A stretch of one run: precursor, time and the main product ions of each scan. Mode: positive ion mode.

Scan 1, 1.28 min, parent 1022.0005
peak 107.0279 290; peak 261.9987 196; peak 519.9913 324; peak 526.4927 385; peak 537.4871 290; peak 556.8071 257; peak 605.7321 203; peak 616.8087 223; peak 891.7908 203; peak 897.5894 175; peak 944.0008 999; peak 945.0020 324; peak 950.5784 209; peak 1021.9985 182

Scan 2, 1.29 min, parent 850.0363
peak 161.0349 601; peak 267.0096 500; peak 276.9715 347; peak 320.3691 449; peak 390.2222 336; peak 451.9843 347; peak 495.7762 367; peak 508.8100 387; peak 534.9845 428; peak 634.1707 500; peak 635.9763 336; peak 807.9950 999; peak 808.6522 387; peak 808.9933 438

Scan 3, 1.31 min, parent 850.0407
peak 173.9978 302; peak 248.9283 205; peak 267.0129 205; peak 317.9548 254; peak 378.6828 270; peak 411.9240 238; peak 432.9696 216; peak 440.9536 243; peak 451.9506 400; peak 523.9794 205; peak 557.7375 211; peak 562.7877 227; peak 808.0082 999; peak 808.0817 189

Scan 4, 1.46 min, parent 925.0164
peak 250.9165 31; peak 319.9327 24; peak 321.9295 27; peak 565.9661 55; peak 566.9391 27; peak 586.9519 24; peak 677.9745 65; peak 678.9734 38; peak 789.9874 127; peak 791.0006 38; peak 922.0089 999; peak 922.1387 23; peak 923.0118 293; peak 925.0239 35

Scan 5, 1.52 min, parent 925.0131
peak 227.9275 22; peak 229.9190 24; peak 339.9495 24; peak 411.9539 19; peak 433.9430 21; peak 454.9445 20; peak 545.9575 23; peak 565.9686 68; peak 677.9753 84; peak 789.9937 122; peak 790.9918 41; peak 792.0017 19; peak 922.0094 999; peak 923.0148 219

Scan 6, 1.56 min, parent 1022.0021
peak 100.9977 220; peak 130.9969 202; peak 268.9579 309; peak 403.9323 202; peak 423.0461 202; peak 528.4947 571; peak 596.7133 226; peak 783.7343 196; peak 808.0068 202; peak 845.7491 208; peak 943.9938 999; peak 945.0107 357; peak 1001.9467 226; peak 1002.5453 196

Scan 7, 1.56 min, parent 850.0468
peak 325.8320 293; peak 357.8908 271; peak 359.9459 250; peak 360.9207 314; peak 451.0073 385; peak 563.9874 335; peak 579.9911 271; peak 583.9517 257; peak 584.3895 257; peak 622.8340 285; peak 675.9764 264; peak 693.9692 250; peak 808.0020 999; peak 809.0071 278

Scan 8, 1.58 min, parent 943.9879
peak 290.8578 412; peak 341.9419 314; peak 389.8682 384; peak 415.8635 314; peak 442.7941 265; peak 451.9883 300; peak 480.5042 356; peak 504.7011 391; peak 675.4185 272; peak 694.7924 245; peak 701.7558 384; peak 903.0053 286; peak 941.4871 245; peak 943.9950 999

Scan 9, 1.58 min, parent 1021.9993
peak 154.0922 199; peak 519.9865 251; peak 528.4959 189; peak 581.8900 170; peak 611.2944 151; peak 626.6893 180; peak 626.8687 128; peak 640.8489 189; peak 691.7006 123; peak 698.7116 194; peak 922.0400 118; peak 944.0009 999; peak 944.9733 170; peak 945.9504 180

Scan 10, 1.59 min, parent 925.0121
peak 238.9562 24; peak 259.9358 24; peak 319.9426 27; peak 321.9312 24; peak 433.9434 24; peak 453.9479 25; peak 565.9619 55; peak 657.9742 23; peak 677.9849 105; peak 678.9640 31; peak 789.9921 89; peak 790.9879 56; peak 922.0090 999; peak 923.0143 376

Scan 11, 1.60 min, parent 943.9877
peak 144.8898 215; peak 351.3878 242; peak 389.0749 139; peak 406.4283 179; peak 572.8419 197; peak 590.5837 206; peak 627.6814 161; peak 681.9312 188; peak 789.9818 161; peak 795.9226 161; peak 893.0333 233; peak 893.2296 170; peak 919.1840 152; peak 943.9995 999

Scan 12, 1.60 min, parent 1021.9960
peak 422.3300 333; peak 465.1925 266; peak 483.3269 283; peak 524.7813 541; peak 627.7612 216; peak 853.8080 325; peak 873.5958 266; peak 943.8400 166; peak 943.9792 616; peak 944.8309 350; peak 945.0106 999; peak 945.9324 208; peak 945.9921 166; peak 981.9504 216

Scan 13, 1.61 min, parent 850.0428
peak 236.9606 308; peak 383.9606 314; peak 424.7959 163; peak 431.9512 258; peak 485.5479 245; peak 523.9473 232; peak 544.0361 189; peak 563.9638 220; peak 638.9108 239; peak 655.9875 163; peak 807.9980 999; peak 808.8218 201; peak 809.0116 446; peak 809.9939 276

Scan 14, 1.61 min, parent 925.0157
peak 175.9899 24; peak 321.9347 35; peak 433.9430 44; peak 453.9461 33; peak 563.9718 31; peak 565.9628 54; peak 566.9489 23; peak 657.9503 19; peak 677.9815 52; peak 789.9877 124; peak 790.9938 37; peak 922.0109 999; peak 923.0150 338; peak 925.0145 41

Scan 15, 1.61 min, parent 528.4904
peak 221.2698 227; peak 278.0092 772; peak 278.9458 999; peak 419.9365 409; peak 438.7702 295; peak 451.9630 818

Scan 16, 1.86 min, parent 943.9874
peak 311.9464 358; peak 393.8357 376; peak 433.3380 330; peak 475.7692 266; peak 508.9131 293; peak 528.8195 358; peak 621.9103 275; peak 646.6564 284; peak 694.8030 394; peak 711.7881 293; peak 731.2371 504; peak 773.6759 284; peak 807.5825 293; peak 943.9888 999

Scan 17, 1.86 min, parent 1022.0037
peak 283.0294 433; peak 374.8733 283; peak 482.6663 158; peak 601.8290 200; peak 621.9153 408; peak 730.6721 191; peak 827.4313 350; peak 832.4369 266; peak 903.4301 375; peak 939.4181 425; peak 941.3956 283; peak 943.9492 208; peak 944.0006 999; peak 944.9979 325

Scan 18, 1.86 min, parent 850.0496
peak 212.9327 242; peak 257.9519 339; peak 297.8271 285; peak 359.9382 200; peak 475.7605 291; peak 501.8391 212; peak 563.9684 272; peak 597.9195 200; peak 630.1570 266; peak 630.4918 303; peak 675.9981 212; peak 696.0015 212; peak 808.0050 999; peak 809.0078 272

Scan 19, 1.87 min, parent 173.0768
peak 135.9381 725; peak 156.9590 999; peak 170.9681 725

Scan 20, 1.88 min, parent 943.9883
peak 241.0776 216; peak 395.4844 425; peak 545.9548 209; peak 549.9849 201; peak 624.7525 253; peak 628.7137 246; peak 634.7267 239; peak 657.9783 358; peak 779.8774 253; peak 792.6857 224; peak 808.0461 261; peak 842.4123 306; peak 842.7127 201; peak 943.9899 999

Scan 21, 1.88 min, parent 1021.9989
peak 416.8057 214; peak 549.7749 404; peak 555.8913 198; peak 635.6396 275; peak 687.0861 404; peak 755.7608 236; peak 776.6736 206; peak 790.0038 252; peak 890.1268 183; peak 896.7362 236; peak 943.9864 999; peak 944.9955 320; peak 950.2770 206; peak 970.4520 198

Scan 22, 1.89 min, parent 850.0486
peak 134.9999 411; peak 175.9960 322; peak 179.0776 306; peak 414.7927 370; peak 451.9544 306; peak 496.8444 266; peak 537.7775 266; peak 543.9549 306; peak 554.8312 266; peak 594.7164 322; peak 675.9946 467; peak 694.9707 338; peak 790.0374 274; peak 808.0224 999

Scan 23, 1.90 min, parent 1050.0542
peak 128.0635 354; peak 130.0532 999; peak 197.0990 489; peak 234.0101 416; peak 543.9476 343; peak 603.9303 395; peak 632.7225 448; peak 646.0945 458; peak 764.6398 541; peak 817.6815 416; peak 823.2399 479; peak 881.8979 375; peak 921.9863 385; peak 1005.9733 500

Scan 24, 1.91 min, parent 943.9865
peak 318.9847 398; peak 338.3557 391; peak 395.8369 189; peak 566.0738 293; peak 620.6949 251; peak 739.6844 230; peak 756.0073 230; peak 779.5998 265; peak 780.7561 217; peak 783.8624 210; peak 784.9327 189; peak 789.9816 342; peak 832.6896 217; peak 943.9890 999

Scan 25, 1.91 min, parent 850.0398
peak 101.9701 391; peak 297.9233 422; peak 335.9546 433; peak 339.9721 350; peak 340.9196 433; peak 451.9334 330; peak 459.8760 350; peak 557.8641 412; peak 564.9520 443; peak 655.9581 412; peak 675.9753 484; peak 730.6183 453; peak 807.9970 999; peak 809.0045 371

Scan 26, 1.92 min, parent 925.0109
peak 245.9383 35; peak 247.9345 64; peak 321.9313 38; peak 339.9411 39; peak 453.9544 50; peak 565.9648 54; peak 566.9564 37; peak 657.9791 30; peak 677.9779 115; peak 717.3427 30; peak 789.9857 140; peak 790.9987 79; peak 922.0094 999; peak 923.0126 509

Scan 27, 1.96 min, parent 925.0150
peak 250.9121 36; peak 256.9656 28; peak 321.9283 51; peak 433.9402 49; peak 453.9554 52; peak 454.9236 48; peak 565.9697 53; peak 677.9784 70; peak 678.9794 35; peak 789.9872 136; peak 790.9968 40; peak 922.0097 999; peak 922.1726 27; peak 923.0123 388

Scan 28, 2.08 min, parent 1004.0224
peak 107.9688 429; peak 157.0464 302; peak 175.0388 331; peak 265.1300 331; peak 468.8138 267; peak 469.9868 225; peak 507.9660 338; peak 635.7953 352; peak 659.8723 246; peak 668.6801 225; peak 894.4193 366; peak 943.9905 999; peak 944.9774 373; peak 945.9933 260

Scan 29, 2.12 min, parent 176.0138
peak 133.9797 185; peak 134.9445 684; peak 138.9493 999

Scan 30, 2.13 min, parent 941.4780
peak 107.9627 659; peak 384.2961 754; peak 395.4767 999; peak 424.9764 848; peak 451.9673 565; peak 498.9898 735; peak 573.3334 735; peak 631.7770 603; peak 687.7022 679; peak 719.7062 811; peak 737.6992 622; peak 779.0610 528; peak 901.9952 396

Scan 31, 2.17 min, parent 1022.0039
peak 119.0105 490; peak 260.9400 509; peak 275.0999 407; peak 390.2617 370; peak 482.9203 278; peak 729.5487 472; peak 737.6564 379; peak 739.0897 278; peak 771.6904 222; peak 789.9989 305; peak 816.6355 287; peak 943.9916 999; peak 945.0212 342; peak 988.8862 333

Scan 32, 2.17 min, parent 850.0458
peak 371.9928 378; peak 447.7672 285; peak 452.9498 311; peak 481.9542 336; peak 533.7471 269; peak 543.9714 386; peak 655.9930 285; peak 693.9645 319; peak 774.7787 269; peak 807.7529 285; peak 808.0021 999; peak 809.0100 294; peak 809.0657 344; peak 810.0228 294

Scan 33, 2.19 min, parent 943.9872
peak 322.9358 190; peak 372.2309 169; peak 451.9591 229; peak 531.7946 199; peak 614.9469 207; peak 625.1862 148; peak 640.8043 224; peak 679.4548 199; peak 742.6597 148; peak 789.9767 174; peak 800.7820 123; peak 901.9599 157; peak 902.1333 140; peak 943.9894 999

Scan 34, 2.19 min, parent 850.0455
peak 175.9896 239; peak 319.9401 220; peak 339.9320 232; peak 375.9689 358; peak 391.9449 471; peak 480.9934 258; peak 579.2051 220; peak 581.9675 264; peak 583.9666 239; peak 675.9908 383; peak 715.8195 232; peak 808.0027 999; peak 808.9823 371; peak 809.0215 591

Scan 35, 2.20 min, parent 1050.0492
peak 114.1029 941; peak 126.0288 378; peak 128.0636 378; peak 129.0510 999; peak 546.7091 427; peak 637.6642 437; peak 639.0018 359; peak 671.7363 262; peak 760.7216 330; peak 791.7398 310; peak 880.3923 310; peak 943.9691 504; peak 1005.9636 824; peak 1048.0208 340

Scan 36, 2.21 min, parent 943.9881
peak 117.9511 395; peak 123.9417 375; peak 321.1605 250; peak 369.3831 257; peak 442.5055 298; peak 507.9978 284; peak 558.7626 215; peak 769.7066 208; peak 815.0265 243; peak 827.2372 243; peak 902.0255 243; peak 907.2814 250; peak 923.0504 229; peak 943.9877 999

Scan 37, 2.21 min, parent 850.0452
peak 329.9588 318; peak 456.9530 287; peak 502.3033 279; peak 563.9546 256; peak 607.7814 287; peak 608.3066 279; peak 649.0733 310; peak 675.9904 349; peak 676.9717 294; peak 715.6702 364; peak 808.0041 999; peak 808.1260 349; peak 808.9957 550; peak 809.0403 356

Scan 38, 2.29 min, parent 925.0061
peak 247.9312 26; peak 250.9170 27; peak 321.9314 22; peak 341.9395 20; peak 431.9455 22; peak 433.9439 30; peak 453.9478 44; peak 565.9653 52; peak 677.9815 96; peak 678.9905 31; peak 789.9872 128; peak 790.9977 41; peak 922.0090 999; peak 923.0121 273

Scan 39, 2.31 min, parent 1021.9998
peak 100.1136 520; peak 100.9978 458; peak 103.0645 385; peak 273.9952 323; peak 410.8584 343; peak 548.8286 323; peak 561.7119 302; peak 632.8235 354; peak 691.7485 291; peak 774.6569 343; peak 776.9076 302; peak 921.9807 333; peak 943.9731 999; peak 944.1404 343

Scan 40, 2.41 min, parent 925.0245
peak 166.0259 31; peak 247.9308 24; peak 300.2744 22; peak 320.9224 23; peak 321.9331 30; peak 339.9311 26; peak 451.9504 29; peak 545.9435 24; peak 565.9604 37; peak 677.9800 72; peak 789.9916 101; peak 791.0031 31; peak 922.0092 999; peak 923.0107 350

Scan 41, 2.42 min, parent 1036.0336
peak 115.0403 348; peak 223.1034 510; peak 395.8610 261; peak 726.6539 369; peak 746.6734 402; peak 772.0388 380; peak 854.8324 195; peak 857.8727 239; peak 873.7081 456; peak 923.0142 228; peak 931.9244 348; peak 933.6447 391; peak 943.9877 999; peak 945.4311 369

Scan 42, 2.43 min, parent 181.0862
peak 95.9713 367; peak 97.9665 999; peak 146.9745 449; peak 171.0099 408

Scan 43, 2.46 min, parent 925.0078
peak 229.9270 30; peak 299.9253 26; peak 321.9335 27; peak 545.9702 26; peak 565.9689 27; peak 566.9598 42; peak 677.9766 90; peak 678.9980 30; peak 679.9719 36; peak 789.9887 165; peak 790.9911 48; peak 791.9960 31; peak 922.0080 999; peak 923.0102 307

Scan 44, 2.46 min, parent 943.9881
peak 135.0035 153; peak 189.0490 133; peak 345.9323 187; peak 424.1563 137; peak 480.4835 182; peak 545.9505 149; peak 712.3992 145; peak 714.0470 137; peak 785.6469 162; peak 818.7124 149; peak 882.9331 162; peak 884.6550 145; peak 902.0097 153; peak 943.9752 999

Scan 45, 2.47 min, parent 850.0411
peak 149.9427 174; peak 325.2682 256; peak 343.8882 200; peak 359.9308 179; peak 451.9716 184; peak 524.9639 282; peak 551.0080 184; peak 566.7134 179; peak 696.9822 164; peak 807.0512 200; peak 808.0043 999; peak 808.1824 174; peak 810.0167 169; peak 812.8345 169

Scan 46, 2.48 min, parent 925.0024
peak 250.9095 37; peak 321.9361 34; peak 339.9488 41; peak 453.9511 31; peak 454.9327 23; peak 545.9720 28; peak 565.9651 48; peak 566.9499 26; peak 677.9806 110; peak 678.9831 34; peak 789.9868 85; peak 791.0026 27; peak 922.0103 999; peak 923.0161 341

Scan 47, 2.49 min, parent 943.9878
peak 107.9688 166; peak 296.9896 147; peak 351.2087 171; peak 351.3841 285; peak 393.8871 181; peak 507.5087 176; peak 507.9841 185; peak 572.2561 238; peak 582.0486 138; peak 677.9660 138; peak 684.7407 143; peak 739.6302 147; peak 768.7126 138; peak 943.9817 999

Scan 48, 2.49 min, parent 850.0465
peak 215.9669 305; peak 319.9274 370; peak 359.9458 416; peak 433.8064 296; peak 452.9409 278; peak 487.0050 398; peak 543.9617 278; peak 583.9757 324; peak 623.8824 351; peak 632.7838 259; peak 647.7299 268; peak 717.2254 287; peak 807.9996 999; peak 808.9938 333

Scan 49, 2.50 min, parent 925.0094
peak 175.9860 29; peak 299.9331 29; peak 321.9297 34; peak 411.9329 31; peak 453.9385 30; peak 545.9605 38; peak 565.9669 92; peak 677.9758 91; peak 678.9724 39; peak 789.9868 101; peak 790.9867 27; peak 922.0102 999; peak 923.0175 318; peak 923.1242 38

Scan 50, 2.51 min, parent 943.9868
peak 395.4806 341; peak 565.9695 267; peak 579.7986 168; peak 622.7892 155; peak 653.8176 118; peak 693.0518 168; peak 716.8043 279; peak 765.3776 130; peak 789.9760 236; peak 824.0683 118; peak 873.0192 174; peak 902.0019 186; peak 943.9890 999

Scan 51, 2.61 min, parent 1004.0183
peak 266.0251 333; peak 313.8795 377; peak 602.7380 355; peak 610.1980 111; peak 639.9479 311; peak 640.8696 411; peak 658.9222 344; peak 693.1204 244; peak 733.9418 222; peak 805.0397 555; peak 829.9758 366; peak 944.0016 999; peak 944.0667 166; peak 945.0302 344

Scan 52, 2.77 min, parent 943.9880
peak 300.8611 372; peak 365.7162 525; peak 451.4937 364; peak 478.7480 245; peak 619.7585 186; peak 672.7269 237; peak 674.1576 347; peak 796.6756 322; peak 805.7120 195; peak 830.6009 237; peak 832.0930 229; peak 902.0135 203; peak 903.0300 229; peak 943.9955 999

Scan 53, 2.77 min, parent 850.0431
peak 114.1029 202; peak 236.9638 208; peak 312.1822 190; peak 348.0011 232; peak 391.9384 190; peak 430.9634 190; peak 501.7994 220; peak 543.9435 190; peak 543.9946 208; peak 563.9631 285; peak 666.0224 184; peak 688.8356 274; peak 808.0037 999; peak 809.0087 547

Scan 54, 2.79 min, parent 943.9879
peak 132.9864 237; peak 333.9767 197; peak 424.9765 152; peak 443.5318 251; peak 451.4767 197; peak 473.7485 175; peak 507.5044 175; peak 519.9551 161; peak 657.9824 166; peak 728.9034 143; peak 749.6728 215; peak 781.0679 166; peak 785.6413 143; peak 943.9836 999

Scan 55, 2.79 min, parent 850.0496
peak 113.0635 345; peak 148.8286 380; peak 166.0259 362; peak 185.9258 521; peak 299.9296 292; peak 362.9201 407; peak 387.1497 283; peak 391.9344 248; peak 421.2142 256; peak 536.7537 283; peak 695.9902 283; peak 763.0450 265; peak 808.0054 999; peak 808.1202 283

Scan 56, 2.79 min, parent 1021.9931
peak 196.0973 268; peak 198.2437 185; peak 374.9891 351; peak 433.9475 296; peak 476.5598 46; peak 519.7009 379; peak 678.0026 398; peak 697.7444 287; peak 752.8806 278; peak 793.7008 204; peak 943.9780 999; peak 945.0218 342; peak 946.5633 268

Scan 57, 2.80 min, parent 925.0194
peak 248.9984 25; peak 249.9198 22; peak 321.9272 48; peak 341.9367 24; peak 433.9404 21; peak 451.9458 24; peak 453.9401 30; peak 565.9661 44; peak 677.9756 74; peak 678.9786 33; peak 693.9986 24; peak 789.9940 113; peak 922.0113 999; peak 923.0089 294

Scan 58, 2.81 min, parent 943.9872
peak 243.9355 151; peak 338.0886 164; peak 474.9493 139; peak 507.5180 135; peak 509.8343 115; peak 565.9652 164; peak 579.9812 147; peak 677.9716 98; peak 832.9774 164; peak 886.9713 168; peak 901.9717 115; peak 903.0180 151; peak 926.0036 164; peak 943.9956 999

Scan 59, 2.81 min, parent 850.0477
peak 143.9953 353; peak 442.6897 338; peak 543.9601 307; peak 563.8176 415; peak 636.7648 315; peak 655.9980 300; peak 676.0037 323; peak 677.9768 300; peak 718.1749 300; peak 755.4496 315; peak 768.1337 423; peak 798.2156 300; peak 808.0027 999; peak 808.9764 661

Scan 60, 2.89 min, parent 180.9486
peak 97.9664 999; peak 116.9265 373

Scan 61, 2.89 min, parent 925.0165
peak 175.9915 33; peak 247.9301 42; peak 321.9268 54; peak 453.9573 53; peak 543.9640 45; peak 545.9602 38; peak 565.9670 124; peak 566.9527 33; peak 677.9793 117; peak 678.9616 44; peak 789.9886 173; peak 790.9863 48; peak 922.0093 999; peak 923.0099 336

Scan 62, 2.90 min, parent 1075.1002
peak 133.0437 222; peak 152.0680 153; peak 154.0963 999; peak 157.0813 222; peak 339.8509 187; peak 377.7961 347; peak 412.3681 180; peak 713.6052 250; peak 802.7875 201; peak 829.6139 160; peak 861.6127 229; peak 876.5865 298; peak 922.0098 250; peak 1057.9592 215

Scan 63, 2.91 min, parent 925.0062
peak 246.9193 28; peak 247.9368 38; peak 321.9298 34; peak 341.9309 23; peak 545.9418 32; peak 565.9683 69; peak 566.9525 37; peak 657.9745 27; peak 677.9821 109; peak 678.9756 37; peak 789.9969 150; peak 790.9804 32; peak 922.0118 999; peak 923.0117 400

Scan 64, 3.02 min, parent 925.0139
peak 250.9071 30; peak 321.9355 26; peak 329.9795 28; peak 330.9650 30; peak 453.9497 53; peak 545.9589 49; peak 564.9714 44; peak 565.9554 43; peak 677.9773 99; peak 678.9735 28; peak 789.9841 116; peak 922.0103 999; peak 923.0139 285; peak 925.0011 29

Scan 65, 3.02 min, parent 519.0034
peak 150.9657 684; peak 221.0391 629; peak 229.9553 906; peak 230.8787 814; peak 247.0791 721; peak 247.9245 647; peak 263.9354 721; peak 305.9052 629; peak 337.9643 833; peak 355.0464 703; peak 439.7591 999; peak 452.9370 943; peak 454.9428 647; peak 461.7648 721

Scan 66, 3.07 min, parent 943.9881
peak 190.0436 292; peak 283.9208 284; peak 310.9278 299; peak 397.4860 299; peak 490.9176 284; peak 513.4672 248; peak 574.8158 292; peak 583.7834 255; peak 746.7599 270; peak 778.7443 248; peak 902.0614 255; peak 903.0236 248; peak 940.5715 335; peak 943.9946 999

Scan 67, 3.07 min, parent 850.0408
peak 319.9594 433; peak 377.8388 354; peak 398.8323 327; peak 431.9612 442; peak 501.3355 575; peak 586.5132 354; peak 675.9598 354; peak 700.1699 362; peak 735.0743 354; peak 767.7859 690; peak 796.2090 407; peak 808.0010 690; peak 808.5784 345; peak 809.0024 999

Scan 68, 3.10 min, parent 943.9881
peak 293.0887 240; peak 397.8787 208; peak 404.4923 176; peak 467.1518 182; peak 489.9872 198; peak 510.0225 192; peak 545.9594 224; peak 577.9883 294; peak 639.8163 385; peak 645.8162 198; peak 902.0030 331; peak 903.0709 198; peak 924.7251 187; peak 943.9963 999

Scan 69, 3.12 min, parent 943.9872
peak 356.9160 277; peak 442.5008 258; peak 450.9351 258; peak 480.4822 251; peak 488.5173 297; peak 494.4958 219; peak 548.8371 219; peak 575.9803 264; peak 662.9279 219; peak 674.2291 251; peak 720.7579 290; peak 789.9588 251; peak 803.7462 393; peak 943.9944 999

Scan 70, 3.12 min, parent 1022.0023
peak 172.0889 311; peak 301.2095 279; peak 452.8433 467; peak 464.8702 229; peak 481.7208 270; peak 525.2324 254; peak 556.1117 287; peak 601.8190 360; peak 796.1242 188; peak 921.9964 344; peak 943.9965 999; peak 944.9805 229; peak 945.0449 221; peak 1017.3389 229

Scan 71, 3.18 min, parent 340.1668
peak 146.0927 845; peak 176.9772 999; peak 222.9281 941; peak 307.7321 96; peak 322.2137 576

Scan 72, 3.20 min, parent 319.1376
peak 129.0814 375; peak 146.0565 541; peak 148.0792 343; peak 160.0816 291; peak 189.1065 448; peak 191.1155 833; peak 192.1154 562; peak 203.9307 333; peak 245.1231 395; peak 245.2865 250; peak 245.7293 177; peak 273.1191 999; peak 317.1497 323

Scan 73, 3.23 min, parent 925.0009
peak 247.9315 23; peak 321.9316 32; peak 339.9415 29; peak 433.9475 31; peak 453.9485 29; peak 454.9374 19; peak 565.9551 27; peak 657.9844 25; peak 677.9745 90; peak 789.9909 143; peak 790.9886 39; peak 921.5991 25; peak 922.0123 999; peak 923.0125 318

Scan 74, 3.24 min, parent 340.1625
peak 166.0643 161; peak 214.7605 147; peak 262.0405 24; peak 295.1060 128; peak 311.0120 118; peak 314.3449 114; peak 340.1630 999

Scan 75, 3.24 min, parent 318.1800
peak 100.0734 297; peak 122.0565 173; peak 128.0701 559; peak 160.0739 293; peak 191.1197 165; peak 191.1275 203; peak 215.1282 173; peak 228.1106 169; peak 245.1330 999; peak 246.1287 203; peak 246.8912 169; peak 247.1455 180; peak 273.1242 793; peak 274.1168 161

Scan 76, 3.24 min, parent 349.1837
peak 212.1231 300; peak 257.1278 390; peak 257.1853 100; peak 330.7544 409; peak 349.1797 999

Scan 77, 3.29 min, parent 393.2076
peak 111.9636 313; peak 124.0613 269; peak 131.9258 27; peak 149.0227 132; peak 150.0280 132; peak 183.0090 258; peak 250.8916 225; peak 253.0875 263; peak 286.0780 176; peak 296.3418 203; peak 327.1627 143; peak 365.2214 379; peak 393.2076 999

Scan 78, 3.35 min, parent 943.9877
peak 135.0739 410; peak 247.0819 435; peak 301.0817 341; peak 395.3141 546; peak 480.4822 316; peak 484.2722 350; peak 527.9135 307; peak 536.8408 290; peak 641.7207 307; peak 650.3764 282; peak 676.0081 359; peak 837.2614 307; peak 941.7311 290; peak 943.9905 999

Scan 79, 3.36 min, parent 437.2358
peak 218.9517 104; peak 253.9112 57; peak 270.8706 84; peak 290.9731 90; peak 343.0321 130; peak 348.8961 47; peak 423.7707 33; peak 434.0424 147; peak 437.2340 999

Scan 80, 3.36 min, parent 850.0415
peak 310.9487 306; peak 359.4436 346; peak 411.9478 266; peak 420.3033 293; peak 432.8656 293; peak 503.9366 246; peak 523.9487 313; peak 543.7665 340; peak 563.9700 293; peak 600.5014 273; peak 603.2260 353; peak 624.7723 246; peak 731.8719 246; peak 808.0055 999

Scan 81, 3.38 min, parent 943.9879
peak 135.0045 320; peak 209.0874 270; peak 281.1106 251; peak 303.0086 276; peak 374.0182 314; peak 395.4766 251; peak 424.4623 264; peak 426.3149 251; peak 498.5006 239; peak 501.8302 245; peak 546.8621 371; peak 554.8173 314; peak 770.0153 270; peak 943.9907 999

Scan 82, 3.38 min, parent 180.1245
peak 104.0061 328; peak 134.9837 248; peak 135.0704 999; peak 169.8924 368

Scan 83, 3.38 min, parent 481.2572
peak 150.9680 101; peak 230.7727 146; peak 238.0986 90; peak 268.9774 154; peak 285.0588 104; peak 298.2360 93; peak 301.2511 62; peak 304.9032 129; peak 367.0341 48; peak 379.2560 90; peak 406.3158 126; peak 431.1945 115; peak 452.7468 84; peak 481.2621 999

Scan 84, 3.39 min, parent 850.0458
peak 160.9817 387; peak 205.9736 313; peak 228.9380 258; peak 232.9214 292; peak 320.9249 299; peak 432.9491 299; peak 442.0029 272; peak 503.9503 333; peak 513.2911 306; peak 595.8140 279; peak 675.9803 272; peak 692.7112 285; peak 808.0010 999; peak 808.0858 292

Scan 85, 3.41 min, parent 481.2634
peak 95.0453 210; peak 154.0898 310; peak 203.1355 200; peak 241.9344 226; peak 247.1038 174; peak 278.8692 242; peak 323.0963 131; peak 353.7533 163; peak 372.8412 195; peak 374.3608 231; peak 409.7089 321; peak 425.1198 131; peak 469.1845 152; peak 481.2619 999

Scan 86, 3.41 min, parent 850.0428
peak 131.9577 270; peak 428.7676 212; peak 480.9536 264; peak 483.8737 304; peak 494.2215 287; peak 563.9777 281; peak 583.9703 218; peak 636.8344 241; peak 647.8664 235; peak 675.9875 218; peak 807.9988 999; peak 808.2214 247; peak 809.0377 235; peak 847.9612 327

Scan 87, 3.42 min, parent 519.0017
peak 140.9613 884; peak 166.0335 730; peak 168.9778 692; peak 218.1896 999; peak 318.3202 577; peak 321.9240 634; peak 325.2393 596; peak 380.8623 538; peak 385.2016 577; peak 389.7895 480; peak 395.8843 442; peak 401.2365 999; peak 413.9013 500; peak 431.2315 577

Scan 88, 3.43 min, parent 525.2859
peak 95.0103 169; peak 197.0305 21; peak 222.9485 122; peak 269.8757 84; peak 297.8681 173; peak 362.8590 67; peak 379.0349 160; peak 387.9682 160; peak 401.0172 249; peak 454.9252 105; peak 467.2162 143; peak 519.1243 76; peak 522.7493 126; peak 525.2850 999

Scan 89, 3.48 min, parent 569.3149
peak 145.8473 181; peak 151.9355 115; peak 224.8905 122; peak 292.9185 198; peak 349.1379 97; peak 356.8786 153; peak 389.0198 188; peak 389.1926 84; peak 404.4924 136; peak 420.3443 136; peak 453.9708 97; peak 530.4593 104; peak 569.3113 828; peak 569.3175 999

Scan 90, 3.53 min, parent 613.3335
peak 112.9576 214; peak 261.1261 338; peak 298.8066 282; peak 300.9055 200; peak 302.1670 227; peak 346.9135 255; peak 376.8950 282; peak 391.9220 193; peak 439.9086 214; peak 453.1015 255; peak 582.5331 255; peak 613.3419 999

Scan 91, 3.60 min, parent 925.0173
peak 250.9087 23; peak 319.9333 22; peak 339.9468 21; peak 453.9494 28; peak 454.9494 24; peak 565.9597 69; peak 655.9675 24; peak 675.9872 23; peak 677.9780 104; peak 678.9712 22; peak 789.9902 164; peak 790.9857 21; peak 922.0090 999; peak 923.0141 313

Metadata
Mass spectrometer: maXis
Run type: standard
Material: natural product library compound MLS001075531
Method: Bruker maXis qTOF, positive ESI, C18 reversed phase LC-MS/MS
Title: NIH Natural Products Library
